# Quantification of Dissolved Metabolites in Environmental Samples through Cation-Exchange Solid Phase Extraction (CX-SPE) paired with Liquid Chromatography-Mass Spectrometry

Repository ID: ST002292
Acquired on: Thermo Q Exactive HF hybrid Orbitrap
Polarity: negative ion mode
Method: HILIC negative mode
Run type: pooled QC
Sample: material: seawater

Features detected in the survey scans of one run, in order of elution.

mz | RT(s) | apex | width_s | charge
141.000 | 1052 | 1.4e5 | 16 | -
138.987 | 1052 | 3.9e4 | 15 | -
312.902 | 1052 | 3.7e4 | 28 | -
123.019 | 1053 | 1.1e5 | 28 | -
108.039 | 1053 | 9.5e4 | 45 | -
147.030 | 1053 | 7.4e4 | 23 | -
131.061 | 1053 | 3.8e4 | 50 | -
110.071 | 1053 | 3.7e4 | 33 | -
215.057 | 1053 | 3.7e4 | 9 | -
137.035 | 1054 | 1.7e5 | 59 | -
192.077 | 1054 | 4.8e4 | 27 | -
189.041 | 1054 | 4.5e4 | 26 | -
135.038 | 1054 | 3.9e4 | 20 | -
125.899 | 1057 | 6.3e4 | 37 | -
227.015 | 1057 | 5.1e4 | 44 | -
146.046 | 1057 | 4.8e4 | 7 | -
134.985 | 1059 | 4.1e4 | 41 | -
212.018 | 1060 | 6.7e4 | 51 | -
120.971 | 1061 | 1.3e5 | 153 | -
103.029 | 1062 | 3.7e4 | 9 | -
124.039 | 1062 | 3.6e4 | 7 | -
123.030 | 1064 | 4.2e4 | 5 | -
224.094 | 1065 | 5.9e4 | 11 | -
257.116 | 1065 | 5.3e4 | 36 | -
61.001 | 1066 | 2.7e5 | 15 | -
141.000 | 1066 | 1.4e5 | 14 | -
61.027 | 1066 | 6.7e4 | 7 | -
160.070 | 1066 | 3.9e4 | 97 | -
110.939 | 1068 | 5.5e4 | 9 | -
156.041 | 1069 | 3.8e4 | 20 | -
187.081 | 1070 | 3.6e4 | 7 | -
61.017 | 1072 | 2.8e5 | 21 | -
114.935 | 1072 | 8.2e4 | 8 | -
114.935 | 1075 | 6.9e4 | 14 | -
123.019 | 1079 | 9.7e4 | 24 | -
178.073 | 1079 | 4.4e4 | 30 | -
92.013 | 1079 | 3.8e4 | 19 | -
112.003 | 1079 | 3.7e4 | 96 | -
312.012 | 1082 | 4.1e4 | 49 | -
180.041 | 1084 | 5.7e4 | 19 | -
246.100 | 1084 | 4.0e4 | 14 | -
96.019 | 1084 | 3.6e4 | 20 | -
157.011 | 1085 | 7.1e4 | 65 | -
139.975 | 1085 | 4.2e4 | 18 | -
117.020 | 1086 | 1.1e5 | 8 | -
176.046 | 1086 | 7.5e4 | 20 | -
223.073 | 1086 | 4.6e4 | 43 | -
152.082 | 1086 | 4.4e4 | 8 | -
201.089 | 1086 | 3.9e4 | 36 | -
109.003 | 1086 | 3.7e4 | 9 | -
149.071 | 1086 | 3.7e4 | 45 | -
250.948 | 1087 | 1.0e5 | 372 | -
267.100 | 1087 | 3.6e4 | 35 | -
212.236 | 1088 | 4.7e4 | 38 | -
61.027 | 1089 | 6.9e4 | 30 | -
114.935 | 1089 | 6.4e4 | 5 | -
314.887 | 1089 | 5.7e4 | 6 | -
206.163 | 1089 | 4.2e4 | 57 | -
172.970 | 1091 | 2.2e5 | 393 | -
61.016 | 1092 | 2.7e5 | 6 | -
227.008 | 1092 | 4.8e4 | 27 | -
79.956 | 1092 | 3.9e4 | 38 | -
212.134 | 1093 | 5.2e4 | 16 | -
61.017 | 1094 | 1.8e5 | 11 | -
115.039 | 1095 | 8.6e4 | 104 | -
194.952 | 1095 | 3.9e4 | 23 | -
260.929 | 1097 | 4.2e4 | 7 | -
114.935 | 1101 | 7.9e4 | 14 | -
109.003 | 1102 | 4.2e4 | 23 | -
220.936 | 1103 | 4.4e4 | 58 | -
127.050 | 1106 | 1.2e5 | 57 | -
151.070 | 1106 | 4.3e4 | 67 | -
157.086 | 1106 | 3.7e4 | 10 | -
110.071 | 1107 | 3.8e4 | 37 | -
93.020 | 1107 | 3.7e4 | 23 | -
212.016 | 1109 | 6.5e4 | 28 | -
164.057 | 1111 | 5.2e4 | 46 | -
218.105 | 1112 | 5.2e4 | 21 | -
170.996 | 1112 | 4.0e4 | 138 | -
61.017 | 1113 | 2.3e5 | 9 | -
212.236 | 1113 | 4.1e4 | 26 | -
121.040 | 1114 | 2.9e5 | 92 | -
146.035 | 1114 | 2.1e5 | 51 | -
138.030 | 1114 | 1.4e5 | 36 | -
117.045 | 1114 | 1.0e5 | 8 | -
241.085 | 1114 | 9.6e4 | 11 | -
255.100 | 1114 | 9.6e4 | 11 | -
237.089 | 1114 | 8.9e4 | 12 | -
212.019 | 1114 | 6.4e4 | 11 | -
267.100 | 1114 | 5.0e4 | 22 | -
251.105 | 1114 | 4.7e4 | 16 | -
253.085 | 1114 | 4.7e4 | 21 | -
174.042 | 1114 | 4.6e4 | 11 | -
221.068 | 1114 | 4.5e4 | 7 | -
234.100 | 1114 | 4.3e4 | 98 | -
186.067 | 1114 | 4.2e4 | 14 | -
227.093 | 1114 | 3.8e4 | 9 | -
148.070 | 1114 | 3.8e4 | 46 | -
163.070 | 1114 | 3.7e4 | 9 | -
129.045 | 1116 | 3.6e4 | 43 | -
